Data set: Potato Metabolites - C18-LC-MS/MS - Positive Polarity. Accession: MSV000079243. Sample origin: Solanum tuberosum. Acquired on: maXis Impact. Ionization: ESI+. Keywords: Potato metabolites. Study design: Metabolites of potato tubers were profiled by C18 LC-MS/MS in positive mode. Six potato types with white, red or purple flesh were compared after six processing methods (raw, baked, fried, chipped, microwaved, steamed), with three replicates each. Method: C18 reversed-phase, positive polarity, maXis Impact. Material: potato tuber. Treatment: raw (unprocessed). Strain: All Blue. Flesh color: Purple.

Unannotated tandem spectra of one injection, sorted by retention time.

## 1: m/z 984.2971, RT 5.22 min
147.0436	81
148.0474	16
167.0334	14
185.0435	10
213.0883	7
231.0985	7
249.0388	84
250.0424	22
275.0912	12
293.1015	100
294.1041	24
411.0904	46
412.0961	17
527.1344	7

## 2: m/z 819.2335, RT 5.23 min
111.0437	5
147.0436	100
148.0474	10
169.0495	5
213.0898	7
234.0163	3
249.0391	96
250.0428	13
257.0828	3
275.0915	6
293.1010	58
294.1054	10
411.0907	23
412.0921	5

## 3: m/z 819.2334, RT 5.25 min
111.0444	4
119.0470	4
147.0434	100
148.0464	10
213.0894	5
214.0924	3
249.0386	93
250.0419	11
257.0836	4
275.0908	5
293.1009	42
294.1046	7
411.0913	23
412.0941	5

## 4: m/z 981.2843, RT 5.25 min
147.0432	100
148.0467	12
177.0535	7
249.0390	89
250.0426	18
257.0778	11
275.0923	8
293.1017	95
294.1039	14
317.0596	8
331.0782	8
365.0871	8
411.0924	48
412.0898	13

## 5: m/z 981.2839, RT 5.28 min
111.0443	9
147.0436	85
148.0463	9
213.0903	8
231.0999	7
249.0399	94
250.0404	15
275.0921	11
293.1012	100
294.1045	14
295.1046	6
411.0900	60
412.0944	19
413.1049	7

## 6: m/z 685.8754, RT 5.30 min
129.1055	19
147.0430	21
157.1399	16
187.1430	100
188.0803	16
188.1465	28
213.1597	20
215.1380	25
243.1316	31
367.2191	18
372.2251	20
464.2782	18
622.0266	91
623.0242	18

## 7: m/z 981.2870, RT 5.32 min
147.0436	81
148.0467	7
169.0484	5
213.0898	5
231.1027	5
249.0400	100
250.0425	19
257.0821	4
275.0895	9
293.1017	80
294.1050	13
411.0918	46
412.0918	9
527.1387	7

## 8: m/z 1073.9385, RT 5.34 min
110.0715	100
157.0742	43
177.0527	34
293.1012	31
317.0676	34
377.1561	53
429.0797	33
430.0897	30
563.2172	96
1068.9355	34
1069.4310	70
1069.6852	62
1069.9329	69
1070.1918	49

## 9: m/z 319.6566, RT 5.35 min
77.0368	3
91.0522	5
100.0765	3
123.0062	3
123.0439	100
124.0454	10
137.0596	8
164.0694	4
165.0543	9
221.1273	7
222.1127	34
223.1154	9
293.1838	7
310.2072	7

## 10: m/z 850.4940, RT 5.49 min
84.0426	6
120.0843	9
129.1010	9
147.0421	14
159.0901	8
177.0539	8
181.1161	6
185.1251	7
221.1015	13
249.0941	7
317.0667	6
435.1703	10
809.9594	6
850.4954	100

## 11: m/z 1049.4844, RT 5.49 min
85.0270	23
110.0712	25
129.0555	29
147.0647	23
176.0854	22
221.1000	67
249.0966	100
293.1006	21
411.2826	30
429.2979	82
430.3035	32
435.1626	47
1047.1542	22
1049.4811	80

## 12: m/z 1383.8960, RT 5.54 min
130.0712	18
147.0511	17
163.0610	17
249.0389	16
249.0983	52
320.1259	19
363.1939	15
435.1610	100
1358.8473	17
1359.6024	22
1374.2810	18
1375.4552	16
1377.5414	16
1383.8812	43

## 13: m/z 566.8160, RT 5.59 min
86.0962	20
120.0824	25
147.1113	19
185.1639	44
203.0657	16
213.1597	21
226.1550	17
235.1062	49
244.1652	100
263.1012	42
298.1382	17
378.1295	19
447.1521	23
465.1592	22

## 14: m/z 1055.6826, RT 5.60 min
110.0722	20
130.0664	19
159.0894	24
233.1265	18
324.1299	22
349.1609	17
377.1635	21
378.1559	20
420.2025	22
448.1915	22
563.2225	41
564.2170	21
1051.4210	23
1055.6847	100

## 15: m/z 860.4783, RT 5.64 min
142.0782	2
147.0437	3
159.0875	2
182.0780	2
211.1499	1
221.0961	1
233.1430	1
293.1083	2
453.2041	2
727.2766	2
858.1238	2
858.7107	1
858.7570	2
860.4775	100

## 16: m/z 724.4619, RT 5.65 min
87.0679	14
104.0706	19
110.0763	7
139.0327	9
147.0438	8
177.0532	34
185.1630	12
203.0510	8
528.3210	8
575.3264	8
622.0305	26
675.2788	8
722.4508	37
724.4614	100

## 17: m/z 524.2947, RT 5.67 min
85.0288	6
86.0375	3
91.0381	3
97.0324	4
109.0294	4
127.0375	3
129.0543	4
145.0473	7
163.0593	4
398.3398	100
399.3456	33
400.3463	4
453.7549	6
491.6770	3

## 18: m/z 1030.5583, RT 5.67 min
85.0280	4
115.0546	3
129.1046	4
147.0407	4
176.0807	3
292.1335	3
317.0735	5
397.3142	3
429.2303	3
544.3031	3
847.6582	3
872.6923	3
1024.4103	3
1030.5535	100

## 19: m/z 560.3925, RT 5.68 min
85.0316	9
87.0568	7
110.0679	6
111.0749	7
141.0656	7
147.0453	12
175.0338	9
191.0367	8
207.0618	17
273.2281	8
297.0254	9
314.1263	7
558.3826	21
560.3914	100

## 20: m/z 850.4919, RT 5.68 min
93.0487	10
120.0851	10
127.0053	10
132.9877	10
171.0878	10
178.7928	10
233.1579	17
295.1762	10
311.1976	14
436.8502	10
675.2631	11
700.7021	10
848.4718	38
850.4932	100

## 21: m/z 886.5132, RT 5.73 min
84.0900	6
86.0966	6
129.1032	5
147.0450	5
215.1047	5
321.0893	5
327.1839	4
551.0364	4
769.3840	4
882.5184	79
883.5209	100
883.9478	5
884.5183	73
886.5194	20

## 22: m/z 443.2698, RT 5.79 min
85.0293	4
129.0536	4
398.3409	100
399.3442	31
400.3480	5

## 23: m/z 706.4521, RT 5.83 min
704.4308	1
706.4506	100

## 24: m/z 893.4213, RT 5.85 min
85.0293	11
97.0299	6
127.0396	12
145.0498	90
146.0516	8
163.0597	84
164.0606	12
191.1806	9
209.1891	23
227.1998	100
228.2027	19
245.2139	8
289.0927	11
325.1111	50

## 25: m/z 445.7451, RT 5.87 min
85.0300	9
92.0521	4
96.0863	4
98.0959	6
99.1002	4
129.0554	5
129.1047	3
320.0393	4
398.3406	100
398.4209	3
399.3451	29
400.3529	21
443.2211	6
445.7437	24

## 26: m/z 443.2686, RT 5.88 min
80.0536	3
85.0267	3
95.0852	3
99.0440	4
109.0275	5
111.0435	4
115.0397	3
129.0565	3
130.0508	3
183.1717	3
398.3407	100
399.3460	23
400.3527	11
401.3640	4

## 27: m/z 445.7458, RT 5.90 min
84.0426	3
85.0289	6
92.0616	4
98.0954	13
109.0345	4
119.0492	3
129.0533	5
214.9793	3
331.1500	3
398.3411	100
398.7076	3
399.3431	26
400.3478	14
445.7466	36

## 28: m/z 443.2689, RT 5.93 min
85.0344	8
85.0512	7
98.0961	5
129.0566	13
132.9509	6
135.1032	5
207.1971	5
231.1765	6
310.8959	6
387.1820	8
398.3399	100
399.3441	22
400.3487	6
402.1082	5

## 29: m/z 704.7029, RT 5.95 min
86.0974	51
129.1007	100
136.0738	51
215.1411	81
226.1167	32
228.1726	47
243.1373	65
294.1783	51
302.0969	37
350.1326	42
355.1594	44
415.1815	67
514.2491	29
671.3505	46

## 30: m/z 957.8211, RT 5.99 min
215.1003	44
229.1174	23
268.1636	28
296.1566	55
314.1691	75
330.1627	34
399.1873	21
443.2140	100
444.2160	25
498.2570	22
542.2788	55
543.2792	25
629.8286	32
630.3311	26

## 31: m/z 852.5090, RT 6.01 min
116.0779	1
120.0842	1
185.1599	1
215.1253	1
215.1467	1
217.1343	1
232.0664	1
245.1329	1
272.0891	1
293.1082	1
503.0379	1
689.0044	1
850.4982	5
852.5082	100

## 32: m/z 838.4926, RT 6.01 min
85.0277	1
95.0929	1
130.0690	1
187.1559	1
217.1071	1
231.1193	1
273.2383	1
293.1012	1
386.1172	1
401.1882	1
405.2727	1
548.1877	1
827.0897	1
838.4946	100

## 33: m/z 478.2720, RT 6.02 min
96.0863	9
97.0242	10
105.0251	11
111.0439	19
112.0460	11
129.0502	15
129.1031	10
147.0407	15
197.0303	10
207.0571	9
215.0520	27
279.0406	10
398.3402	100
399.3452	17

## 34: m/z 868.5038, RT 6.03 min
86.0579	4
86.0991	3
113.0776	4
116.0692	5
159.0776	3
186.1357	3
217.1348	3
251.1030	4
294.1082	3
815.3234	3
864.5110	30
865.5121	43
866.5107	24
868.5036	100

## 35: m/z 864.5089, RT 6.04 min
95.0891	7
116.0691	16
136.0751	12
142.0641	6
157.1036	6
165.0715	5
187.1474	9
212.0996	7
217.1293	7
235.1113	6
841.3605	8
860.5414	9
862.4979	6
864.5095	100

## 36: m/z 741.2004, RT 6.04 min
84.0828	12
107.0496	14
118.0901	12
145.1138	14
147.0438	58
148.0465	17
185.0890	13
275.0884	13
287.0560	100
288.0551	26
293.0978	19
482.1741	12
593.2414	15
622.0211	23

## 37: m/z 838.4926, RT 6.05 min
84.0828	12
135.1195	11
136.0734	10
166.0884	11
297.1847	12
321.0645	13
490.2309	10
496.2632	14
524.0430	11
571.2466	12
619.3271	10
649.3571	11
836.4351	12
838.4922	100

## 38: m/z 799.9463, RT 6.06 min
86.0972	19
183.1487	20
184.1473	14
185.1639	90
189.1262	13
199.1071	36
213.1597	66
219.2089	35
227.1011	100
237.2201	21
326.1688	33
326.2434	19
718.1270	30
746.9073	19

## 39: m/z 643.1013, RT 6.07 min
120.0795	74
129.1025	65
136.0752	44
193.0968	100
217.1319	52
218.1486	86
219.1485	42
233.1669	27
237.1363	28
245.1279	57
247.1402	57
344.1922	49
491.2675	34
492.2789	28

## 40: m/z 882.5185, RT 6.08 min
129.1071	1
147.0409	1
168.0844	1
403.0225	1
506.2631	1
562.6589	1
614.3350	1
645.5883	1
655.2941	1
657.8262	1
718.3821	1
753.9749	1
880.5076	3
882.5203	100

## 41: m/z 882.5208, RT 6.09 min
116.0722	4
124.0760	2
128.0317	2
129.1026	3
294.1221	2
361.0239	2
396.6731	2
539.2225	2
626.2000	2
783.1168	2
804.0539	2
873.5222	2
879.9041	2
882.5208	100

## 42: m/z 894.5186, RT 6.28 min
116.0703	11
120.0755	7
130.0690	8
136.0783	7
416.9761	5
422.2261	5
430.8950	5
525.0085	5
534.6562	5
680.9747	6
849.3560	5
852.6100	7
860.5767	7
894.5166	100

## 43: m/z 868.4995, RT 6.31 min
80.9492	12
111.0411	14
117.0768	14
129.1025	13
157.1026	12
167.1216	11
169.0757	11
181.1186	16
213.1629	14
370.0903	12
513.4102	13
824.7069	12
852.3719	13
868.5021	100

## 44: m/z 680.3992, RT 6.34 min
166.0950	8
168.0044	8
189.1398	9
201.1233	14
221.0654	8
222.1119	8
351.2164	12
393.0754	12
427.2393	8
540.0077	12
558.0168	8
621.8088	8
622.0261	100
623.0324	8

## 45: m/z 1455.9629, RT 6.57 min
86.1001	32
116.0697	65
121.0826	25
187.1496	42
229.1542	50
1351.5575	26
1403.2090	27
1411.5800	25
1417.2961	28
1417.6091	44
1417.9733	31
1418.2821	38
1418.6252	25
1455.9623	100

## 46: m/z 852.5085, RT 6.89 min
110.0679	18
116.0698	44
120.0792	25
129.1021	16
130.0520	16
144.1214	13
164.9795	13
185.0845	14
317.0652	14
351.2564	16
565.8322	13
602.8856	14
645.2137	19
852.5087	100

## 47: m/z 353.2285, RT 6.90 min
81.0350	11
104.0183	10
131.0048	10
157.1175	9
163.0375	15
163.1128	16
197.0385	11
211.1442	8
212.0739	8
225.1041	9
228.1302	8
259.1088	9
291.9535	9
353.2285	100

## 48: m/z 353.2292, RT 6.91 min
94.0699	9
108.0910	10
192.0191	7
202.1170	11
229.0773	7
243.1358	7
247.0831	11
259.1024	7
263.2024	7
275.0916	8
305.1835	7
334.1746	8
337.3954	7
353.2263	100

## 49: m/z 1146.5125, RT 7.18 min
86.0954	25
116.0705	59
120.0792	15
127.0479	12
136.0784	25
143.1217	18
185.1640	100
186.1706	13
187.1444	28
213.1573	29
229.1558	25
270.1794	22
1124.2469	16
1146.5151	32

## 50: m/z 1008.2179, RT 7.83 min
148.0699	4
296.9930	6
331.1295	8
387.1923	8
392.8050	4
409.1723	12
409.3775	4
445.1509	4
540.0146	5
621.7586	6
622.0265	100
623.0277	28
896.2088	4
993.5205	4

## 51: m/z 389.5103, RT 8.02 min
83.0431	6
95.0503	8
119.0500	100
119.0804	9
120.0528	22
121.0514	7
131.0653	11
140.9855	6
149.0219	18
186.9803	8
220.0497	7
229.0263	6
268.1286	7
335.0368	7

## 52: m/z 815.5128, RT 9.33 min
97.1005	7
147.1086	7
164.0691	9
164.9183	10
191.0478	8
291.2320	7
302.8918	8
432.3943	7
456.0063	7
458.1744	8
474.7932	7
480.8781	7
525.9016	9
815.5120	100

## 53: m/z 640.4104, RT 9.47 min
205.1446	4
210.0635	4
287.1393	5
337.2861	5
349.6895	4
353.8812	4
364.9900	5
494.3219	5
496.7576	4
550.2249	4
596.0704	5
636.4911	4
638.1979	5
640.4081	100

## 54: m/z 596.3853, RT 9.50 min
142.0665	6
147.0460	8
155.0623	7
156.0751	6
156.9507	6
171.0593	6
197.8545	7
199.0926	7
227.1273	8
425.7841	7
509.2656	14
513.2301	7
588.9221	6
596.3812	100

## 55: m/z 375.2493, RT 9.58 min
115.9671	4
142.9993	4
181.9386	3
196.9856	4
197.1112	3
229.1436	3
249.1081	17
290.1626	4
296.1303	3
309.9084	3
318.1745	3
375.2498	100

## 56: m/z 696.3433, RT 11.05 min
147.1145	6
393.0878	8
525.1760	12
526.1775	6
581.2407	46
582.2448	24
583.2570	4
637.3033	38
638.3055	10
639.3088	4
659.2865	100
659.4724	3
660.2872	6
677.2963	5

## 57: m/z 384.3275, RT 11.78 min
115.9650	13
116.0143	11
135.1195	10
142.1233	9
145.0467	9
146.0302	7
160.9010	8
194.0774	10
226.1616	8
229.1917	8
233.8903	9
260.1469	9
382.3343	8
384.3267	100

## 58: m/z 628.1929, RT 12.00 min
223.0638	71
224.0692	27
225.0425	48
266.9979	24
281.0493	39
285.0098	44
299.0636	43
355.0687	100
356.0688	40
357.0692	31
359.0291	32
360.0228	31
371.0944	38
429.0831	30

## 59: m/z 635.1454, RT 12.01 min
184.8844	8
194.0496	10
203.0481	7
223.9898	8
226.0718	10
285.0002	10
286.0081	9
357.0553	9
359.0707	9
377.0806	7
413.8918	7
472.7980	8
633.1499	100
635.1495	52

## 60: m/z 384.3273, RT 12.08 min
114.0077	8
121.0711	11
132.0470	10
142.9684	11
160.0345	7
173.0989	9
174.9797	7
183.2093	10
201.0753	7
219.1244	10
351.9164	8
381.8719	9
382.3416	10
384.3295	100

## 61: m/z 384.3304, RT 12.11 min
97.0045	6
119.0883	6
121.0579	6
125.0945	9
132.0523	7
155.1572	6
159.1227	7
187.1325	7
226.8737	6
301.0019	6
353.3575	5
366.3015	7
382.3320	7
384.3287	100

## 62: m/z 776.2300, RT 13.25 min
149.0450	17
223.0615	36
281.0511	33
282.0505	19
285.0083	39
299.0624	39
341.0163	24
355.0702	100
356.0707	33
359.0327	45
371.0976	44
372.1004	23
429.0865	39
445.1179	21
